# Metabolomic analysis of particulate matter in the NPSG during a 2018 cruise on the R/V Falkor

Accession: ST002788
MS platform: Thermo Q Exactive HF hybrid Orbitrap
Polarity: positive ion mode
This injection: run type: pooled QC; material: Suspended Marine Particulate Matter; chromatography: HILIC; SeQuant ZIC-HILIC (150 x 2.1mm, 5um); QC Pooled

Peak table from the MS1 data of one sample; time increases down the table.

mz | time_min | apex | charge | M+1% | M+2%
176.026 | 11.04 | 5.0e4 | - | - | -
360.238 | 11.04 | 4.8e4 | - | - | -
334.223 | 11.04 | 4.2e4 | - | - | -
244.191 | 11.04 | 3.9e4 | - | - | -
197.041 | 11.05 | 7.2e4 | - | - | -
175.083 | 11.05 | 5.5e4 | - | - | -
272.149 | 11.05 | 4.3e4 | - | - | -
232.191 | 11.05 | 4.0e4 | - | - | -
275.149 | 11.05 | 4.0e4 | - | - | -
110.105 | 11.05 | 3.8e4 | - | - | -
240.123 | 11.05 | 3.6e4 | - | - | -
396.037 | 11.05 | 3.5e4 | - | - | -
237.112 | 11.05 | 3.3e4 | - | - | -
136.105 | 11.05 | 3.3e4 | - | - | -
226.144 | 11.07 | 3.7e4 | - | - | -
115.557 | 11.07 | 3.5e4 | - | - | -
397.972 | 11.08 | 5.1e4 | - | - | -
295.191 | 11.08 | 4.1e4 | - | - | -
310.310 | 11.08 | 3.5e4 | - | - | -
413.987 | 11.10 | 4.8e4 | - | - | -
335.189 | 11.10 | 4.4e4 | - | - | -
304.212 | 11.10 | 3.4e4 | - | - | -
439.995 | 11.10 | 3.3e4 | - | - | -
284.988 | 11.11 | 4.3e4 | - | - | -
107.050 | 11.11 | 4.1e4 | - | - | -
88.051 | 11.11 | 3.8e4 | - | - | -
118.123 | 11.11 | 3.8e4 | - | - | -
83.038 | 11.11 | 3.6e4 | - | - | -
318.155 | 11.13 | 5.0e4 | - | - | -
96.045 | 11.13 | 4.8e4 | - | - | -
331.175 | 11.13 | 3.8e4 | - | - | -
434.239 | 11.13 | 3.3e4 | - | - | -
180.045 | 11.14 | 1.8e5 | - | - | -
183.036 | 11.14 | 5.2e4 | - | - | -
93.041 | 11.14 | 4.7e4 | - | - | -
153.102 | 11.14 | 4.1e4 | - | - | -
225.123 | 11.14 | 3.6e4 | - | - | -
153.128 | 11.16 | 5.5e4 | - | - | -
175.112 | 11.16 | 4.9e4 | - | - | -
332.170 | 11.17 | 5.4e4 | - | - | -
127.112 | 11.17 | 5.3e4 | - | - | -
222.149 | 11.17 | 4.8e4 | - | - | -
140.082 | 11.17 | 4.4e4 | - | - | -
251.164 | 11.17 | 3.2e4 | - | - | -
136.022 | 11.20 | 4.7e4 | - | - | -
338.217 | 11.22 | 5.8e4 | - | - | -
335.189 | 11.22 | 5.7e4 | - | - | -
498.951 | 11.22 | 4.8e4 | - | - | -
418.244 | 11.22 | 4.4e4 | - | - | -
279.159 | 11.22 | 4.2e4 | - | - | -
111.067 | 11.22 | 4.1e4 | - | - | -
273.170 | 11.22 | 3.7e4 | - | - | -
188.092 | 11.22 | 3.6e4 | - | - | -
244.191 | 11.24 | 4.7e4 | - | - | -
136.076 | 11.24 | 3.9e4 | - | - | -
115.557 | 11.24 | 3.6e4 | - | - | -
95.050 | 11.25 | 8.7e4 | - | - | -
232.191 | 11.25 | 4.8e4 | - | - | -
159.117 | 11.25 | 4.6e4 | - | - | -
368.097 | 11.25 | 4.1e4 | - | - | -
122.689 | 11.25 | 3.7e4 | - | - | -
198.149 | 11.27 | 4.6e4 | - | - | -
195.975 | 11.27 | 3.6e4 | - | - | -
233.981 | 11.28 | 4.0e4 | - | - | -
271.117 | 11.28 | 3.7e4 | - | - | -
104.107 | 11.31 | 3.7e4 | - | - | -
91.543 | 11.33 | 6.2e4 | - | - | -
87.056 | 11.33 | 4.4e4 | - | - | -
318.112 | 11.33 | 4.2e4 | - | - | -
284.295 | 11.33 | 3.4e4 | - | - | -
259.008 | 11.34 | 4.3e4 | - | - | -
218.103 | 11.34 | 3.8e4 | - | - | -
110.069 | 11.36 | 3.7e4 | - | - | -
90.092 | 11.37 | 5.7e4 | - | - | -
216.123 | 11.39 | 4.3e4 | - | - | -
167.154 | 11.39 | 3.6e4 | - | - | -
178.123 | 11.40 | 5.5e4 | - | - | -
285.133 | 11.40 | 4.4e4 | - | - | -
110.105 | 11.40 | 4.0e4 | - | - | -
140.079 | 11.40 | 3.9e4 | - | - | -
267.062 | 11.42 | 5.5e4 | - | - | -
272.970 | 11.42 | 4.7e4 | - | - | -
410.239 | 11.42 | 4.3e4 | - | - | -
354.939 | 11.42 | 4.3e4 | - | - | -
60.058 | 11.42 | 3.8e4 | - | - | -
140.067 | 11.42 | 3.5e4 | - | - | -
271.191 | 11.42 | 3.3e4 | - | - | -
299.185 | 11.43 | 4.5e4 | - | - | -
286.165 | 11.43 | 4.0e4 | - | - | -
249.185 | 11.43 | 3.9e4 | - | - | -
227.082 | 11.45 | 1.6e5 | - | - | -
186.055 | 11.45 | 6.3e4 | - | - | -
157.029 | 11.45 | 5.6e4 | - | - | -
167.143 | 11.45 | 4.6e4 | - | - | -
197.995 | 11.45 | 4.2e4 | - | - | -
123.965 | 11.45 | 3.8e4 | - | - | -
278.212 | 11.45 | 3.5e4 | - | - | -
226.144 | 11.45 | 3.4e4 | - | - | -
256.264 | 11.46 | 4.5e4 | - | - | -
224.128 | 11.46 | 4.4e4 | - | - | -
236.149 | 11.46 | 4.1e4 | - | - | -
226.108 | 11.46 | 3.6e4 | - | - | -
357.191 | 11.46 | 3.5e4 | - | - | -
223.057 | 11.48 | 5.6e4 | - | - | -
95.546 | 11.48 | 5.3e4 | - | - | -
142.123 | 11.48 | 3.7e4 | - | - | -
122.105 | 11.48 | 3.5e4 | - | - | -
124.004 | 11.49 | 6.8e4 | - | - | -
117.091 | 11.49 | 4.3e4 | - | - | -
138.055 | 11.49 | 3.6e4 | - | - | -
300.181 | 11.49 | 3.5e4 | - | - | -
161.133 | 11.49 | 3.5e4 | - | - | -
273.170 | 11.49 | 3.4e4 | - | - | -
113.071 | 11.52 | 4.9e4 | - | - | -
262.129 | 11.52 | 3.5e4 | - | - | -
272.149 | 11.54 | 4.5e4 | - | - | -
71.050 | 11.54 | 4.5e4 | - | - | -
275.149 | 11.55 | 4.5e4 | - | - | -
228.131 | 11.55 | 4.5e4 | - | - | -
209.048 | 11.55 | 3.9e4 | - | - | -
327.180 | 11.57 | 4.3e4 | - | - | -
244.191 | 11.57 | 3.9e4 | - | - | -
271.117 | 11.57 | 3.6e4 | - | - | -
243.159 | 11.57 | 3.4e4 | - | - | -
126.092 | 11.57 | 3.3e4 | - | - | -
187.144 | 11.58 | 6.9e4 | - | - | -
498.951 | 11.58 | 5.5e4 | - | - | -
183.036 | 11.58 | 5.4e4 | - | - | -
284.988 | 11.58 | 4.8e4 | - | - | -
331.175 | 11.58 | 3.6e4 | - | - | -
87.056 | 11.58 | 3.6e4 | - | - | -
289.165 | 11.58 | 3.3e4 | - | - | -
173.031 | 11.60 | 1.0e5 | - | - | -
166.098 | 11.60 | 4.8e4 | - | - | -
192.102 | 11.60 | 4.4e4 | - | - | -
216.123 | 11.60 | 3.7e4 | - | - | -
301.165 | 11.61 | 8.6e4 | - | - | -
160.097 | 11.61 | 4.5e4 | - | - | -
177.055 | 11.63 | 4.3e4 | - | - | -
236.149 | 11.63 | 3.6e4 | - | - | -
137.133 | 11.67 | 3.9e4 | - | - | -
264.181 | 11.67 | 3.4e4 | - | - | -
188.128 | 11.69 | 1.4e5 | - | - | -
251.164 | 11.69 | 4.3e4 | - | - | -
357.191 | 11.69 | 3.9e4 | - | - | -
115.557 | 11.69 | 3.5e4 | - | - | -
122.689 | 11.69 | 3.3e4 | - | - | -
112.062 | 11.71 | 4.2e4 | - | - | -
97.040 | 11.71 | 4.2e4 | - | - | -
218.103 | 11.71 | 3.8e4 | - | - | -
153.102 | 11.71 | 3.3e4 | - | - | -
72.081 | 11.72 | 1.3e5 | - | - | -
101.028 | 11.72 | 4.2e4 | - | - | -
206.103 | 11.72 | 4.0e4 | - | - | -
337.205 | 11.72 | 3.8e4 | - | - | -
269.035 | 11.74 | 5.9e4 | - | - | -
394.244 | 11.75 | 5.7e4 | - | - | -
207.102 | 11.75 | 5.1e4 | - | - | -
83.086 | 11.75 | 4.7e4 | - | - | -
214.144 | 11.75 | 4.2e4 | - | - | -
123.965 | 11.75 | 4.2e4 | - | - | -
139.087 | 11.75 | 3.9e4 | - | - | -
159.117 | 11.75 | 3.5e4 | - | - | -
366.212 | 11.77 | 5.2e4 | - | - | -
318.112 | 11.77 | 3.9e4 | - | - | -
117.103 | 11.77 | 3.7e4 | - | - | -
226.108 | 11.77 | 3.6e4 | - | - | -
89.060 | 11.78 | 5.5e4 | - | - | -
221.117 | 11.78 | 4.4e4 | - | - | -
152.082 | 11.80 | 4.7e4 | - | - | -
273.170 | 11.80 | 3.7e4 | - | - | -
169.122 | 11.81 | 8.0e4 | - | - | -
173.993 | 11.81 | 6.9e4 | - | - | -
109.076 | 11.81 | 5.0e4 | - | - | -
236.149 | 11.81 | 3.9e4 | - | - | -
279.002 | 11.81 | 3.7e4 | - | - | -
271.191 | 11.81 | 3.6e4 | - | - | -
131.070 | 11.83 | 9.9e4 | - | - | -
95.049 | 11.83 | 8.8e4 | - | - | -
285.133 | 11.83 | 4.7e4 | - | - | -
118.123 | 11.83 | 4.3e4 | - | - | -
96.045 | 11.83 | 4.3e4 | - | - | -
144.052 | 11.83 | 4.2e4 | - | - | -
354.940 | 11.83 | 3.7e4 | - | - | -
154.123 | 11.84 | 4.2e4 | - | - | -
225.123 | 11.84 | 3.6e4 | - | - | -
279.159 | 11.86 | 4.3e4 | - | - | -
192.102 | 11.86 | 3.8e4 | - | - | -
100.113 | 11.87 | 6.6e4 | - | - | -
256.264 | 11.87 | 4.2e4 | - | - | -
360.202 | 11.87 | 4.0e4 | - | - | -
454.961 | 11.87 | 3.9e4 | - | - | -
116.119 | 11.87 | 3.7e4 | - | - | -
240.998 | 11.89 | 6.1e4 | - | - | -
297.170 | 11.89 | 5.8e4 | - | - | -
406.244 | 11.89 | 5.0e4 | - | - | -
232.118 | 11.89 | 4.8e4 | - | - | -
275.149 | 11.89 | 3.7e4 | - | - | -
120.973 | 11.89 | 3.7e4 | - | - | -
199.006 | 11.90 | 7.8e4 | - | - | -
